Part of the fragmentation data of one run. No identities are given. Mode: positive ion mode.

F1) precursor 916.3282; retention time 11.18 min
610.8862; 44
611.8772; 363
612.8809; 328
613.8898; 135
617.5786; 19
916.3297; 999

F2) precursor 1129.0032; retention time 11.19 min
520.3389; 59
549.4884; 27
551.4989; 25
573.4839; 16
575.5007; 102
577.5180; 115
601.5196; 39
603.5327; 67
827.7082; 37
829.7218; 198
831.7421; 64
855.7336; 298
857.7621; 34
1111.9841; 51
1129.0067; 999

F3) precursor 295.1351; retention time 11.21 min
116.9686; 556
134.9782; 68
195.0358; 999
237.0829; 998
295.1364; 59

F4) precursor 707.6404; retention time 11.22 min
59.0624; 326
184.0740; 83
647.3326; 51
647.5777; 76
648.5448; 21
648.5649; 118
648.5936; 63
707.6387; 999

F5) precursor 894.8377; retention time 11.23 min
59.0628; 20
369.3523; 11
481.4271; 12
495.4391; 10
509.4544; 20
523.4722; 31
551.5031; 26
565.5201; 20
579.5287; 15
593.5460; 164
607.5635; 66
621.5769; 120
623.5730; 36
635.5873; 44
649.6142; 62
663.6263; 15
677.6362; 10
894.8301; 999

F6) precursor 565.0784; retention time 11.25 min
195.0361; 155
329.0067; 96
371.0541; 999
565.0781; 110

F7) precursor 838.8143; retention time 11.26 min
537.5206; 181
551.5048; 191
565.5514; 999
579.5352; 77
593.5862; 71
821.7922; 97

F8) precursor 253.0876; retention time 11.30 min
59.0634; 432
116.9686; 719
134.9790; 58
195.0363; 999
253.0877; 135

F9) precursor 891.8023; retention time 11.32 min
59.0630; 259
576.4884; 185
576.5311; 128
590.5663; 259
591.5709; 572
592.5737; 888
593.5883; 119
594.5821; 357
603.5334; 167
604.5361; 164
607.5615; 131
617.5798; 243
618.5878; 999
619.5933; 297
620.5994; 566
646.6212; 264
806.5527; 151
874.8090; 114

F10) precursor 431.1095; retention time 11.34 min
116.9684; 183
195.0354; 633
237.0826; 999
431.1094; 100

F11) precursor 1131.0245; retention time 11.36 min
549.4797; 30
551.5002; 17
575.5010; 69
577.5164; 217
579.5333; 18
603.5345; 70
605.5493; 29
829.7261; 52
831.7363; 245
833.7546; 27
857.7518; 330
859.7620; 26
1113.9978; 58
1131.0173; 999

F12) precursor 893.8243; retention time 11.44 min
59.0631; 52
369.3498; 22
370.3562; 19
552.5062; 13
578.5169; 23
591.5693; 17
592.5695; 47
593.5794; 53
594.5871; 94
619.5997; 130
620.6016; 308
622.6118; 14
648.6357; 40
808.5899; 15
828.6539; 13
858.7052; 19
876.8370; 57
893.8242; 999

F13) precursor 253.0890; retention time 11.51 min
59.0632; 446
116.9682; 711
134.9791; 55
195.0358; 999
253.0880; 125

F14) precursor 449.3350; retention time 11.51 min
59.0628; 929
116.9647; 40
195.0352; 216
196.0383; 52
197.0402; 88
255.0952; 59
449.3344; 999

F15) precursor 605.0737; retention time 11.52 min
217.0165; 999
411.0460; 837
605.0696; 120

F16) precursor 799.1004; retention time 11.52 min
217.0172; 463
411.0451; 999
587.0607; 51
605.0715; 346
799.1004; 203

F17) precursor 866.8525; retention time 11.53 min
551.4995; 89
565.5089; 59
565.5507; 213
579.5358; 153
593.5837; 999
621.6166; 163
781.5696; 74
808.5800; 114
849.7915; 66
849.8212; 66
866.8463; 343

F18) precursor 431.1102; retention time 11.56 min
116.9687; 162
195.0358; 680
237.0828; 999
431.1097; 89

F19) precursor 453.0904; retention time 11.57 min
217.0183; 308
259.0644; 999
453.0907; 343

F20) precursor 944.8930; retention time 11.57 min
369.3503; 86
575.5065; 43
601.5207; 60
643.5964; 23
645.6132; 482
647.6313; 426
671.5713; 31
671.6282; 345
673.6485; 121
927.8688; 143
944.8859; 999

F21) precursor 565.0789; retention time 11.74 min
195.0355; 226
310.9952; 43
329.0061; 112
371.0526; 999
565.0840; 81

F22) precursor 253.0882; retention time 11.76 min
59.0636; 444
116.9689; 727
134.9794; 62
195.0368; 999
253.0908; 110

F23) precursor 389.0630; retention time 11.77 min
116.9685; 283
195.0366; 999
371.0537; 194
389.0645; 70

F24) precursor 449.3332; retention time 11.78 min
59.0633; 786
195.0350; 114
196.0398; 37
197.0399; 66
253.0917; 61
255.1716; 39
360.9857; 33
361.0340; 47
389.0274; 43
449.3362; 999

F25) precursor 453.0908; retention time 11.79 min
217.0186; 300
259.0656; 999
453.0942; 317

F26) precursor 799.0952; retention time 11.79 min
217.0182; 686
411.0460; 999
587.0627; 45
605.0731; 337
799.1008; 212

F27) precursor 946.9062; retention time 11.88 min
369.3537; 39
575.5027; 76
577.5078; 42
603.5327; 90
645.6158; 93
647.6293; 905
649.6453; 310
673.6444; 581
675.6652; 179
929.8792; 130
946.9077; 999

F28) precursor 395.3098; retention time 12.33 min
59.0629; 245
98.9412; 38
140.9868; 52
195.0355; 148
201.0445; 707
201.0715; 42
219.0522; 56
232.9805; 131
269.0352; 71
293.0042; 36
334.9648; 40
335.0498; 126
395.3093; 999

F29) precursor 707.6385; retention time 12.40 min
59.0628; 232
184.0746; 68
195.0342; 42
707.6394; 999

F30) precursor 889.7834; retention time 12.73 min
59.0637; 64
590.5063; 16
621.4822; 20
695.5916; 17
745.4700; 23
745.4860; 18
804.5484; 182
807.5573; 15
807.5922; 8
889.7902; 999

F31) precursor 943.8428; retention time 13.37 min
59.0631; 42
195.0349; 17
759.6898; 23
883.8617; 6
943.8350; 999

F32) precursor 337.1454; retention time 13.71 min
59.0634; 342
195.0351; 49
201.0454; 200
232.9800; 61
277.0259; 62
279.0924; 999
337.1447; 345

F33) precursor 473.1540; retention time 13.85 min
116.9682; 166
195.0360; 812
237.0831; 999
279.0942; 115
473.1597; 184

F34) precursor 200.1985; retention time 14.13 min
54.9887; 65
71.9540; 49
98.9763; 999
114.0921; 60
140.0022; 136
158.9969; 91
159.0324; 68
200.2010; 559

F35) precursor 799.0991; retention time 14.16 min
217.0179; 590
411.0459; 999
587.0596; 42
605.0734; 299
799.1019; 173

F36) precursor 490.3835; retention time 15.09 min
59.0638; 63
100.1134; 370
116.9662; 93
195.0358; 674
196.0400; 333
237.0834; 926
238.0854; 999
253.0854; 84
254.0925; 74
295.1373; 91
296.1383; 222
427.0091; 82
429.9890; 103
432.1161; 261
473.3029; 57
490.3851; 724

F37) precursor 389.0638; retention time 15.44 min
116.9682; 282
195.0358; 999
371.0533; 196
389.0637; 60

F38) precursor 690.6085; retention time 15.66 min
369.3509; 999
690.6154; 366

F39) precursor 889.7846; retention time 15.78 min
59.0628; 84
590.5277; 16
621.4881; 28
745.4801; 29
804.5421; 158
889.7907; 999

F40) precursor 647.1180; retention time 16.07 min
217.0184; 509
259.0646; 999
411.0433; 208
453.0912; 975
628.9977; 46
647.1121; 71

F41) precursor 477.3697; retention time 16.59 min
59.0624; 726
116.9702; 44
195.0371; 254
217.0181; 192
223.0267; 117
237.0889; 57
314.9832; 79
356.9610; 126
373.0274; 72
373.0383; 72
375.0076; 43
415.0008; 114
416.9149; 61
416.9777; 319
417.0498; 311
417.1628; 61
460.2857; 96
477.3687; 999

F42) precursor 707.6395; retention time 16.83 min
59.0616; 433
184.0734; 289
195.0352; 35
217.0152; 166
317.1692; 134
592.5532; 488
629.2866; 126
631.4037; 189
647.0484; 127
647.2153; 64
648.5481; 64
689.5108; 132
689.6813; 132
707.6398; 999

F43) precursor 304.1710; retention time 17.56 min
69.0355; 70
113.0599; 999
287.1489; 138

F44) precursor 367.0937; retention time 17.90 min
59.0632; 831
164.9205; 52
195.0350; 115
263.0179; 68
268.8920; 46
309.0395; 999
340.0809; 90
367.0921; 788

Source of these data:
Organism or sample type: Homo sapiens
Run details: clinical group: bipolar disorder (type I); material: fasted plasma; method: positive mode QTOF
Title: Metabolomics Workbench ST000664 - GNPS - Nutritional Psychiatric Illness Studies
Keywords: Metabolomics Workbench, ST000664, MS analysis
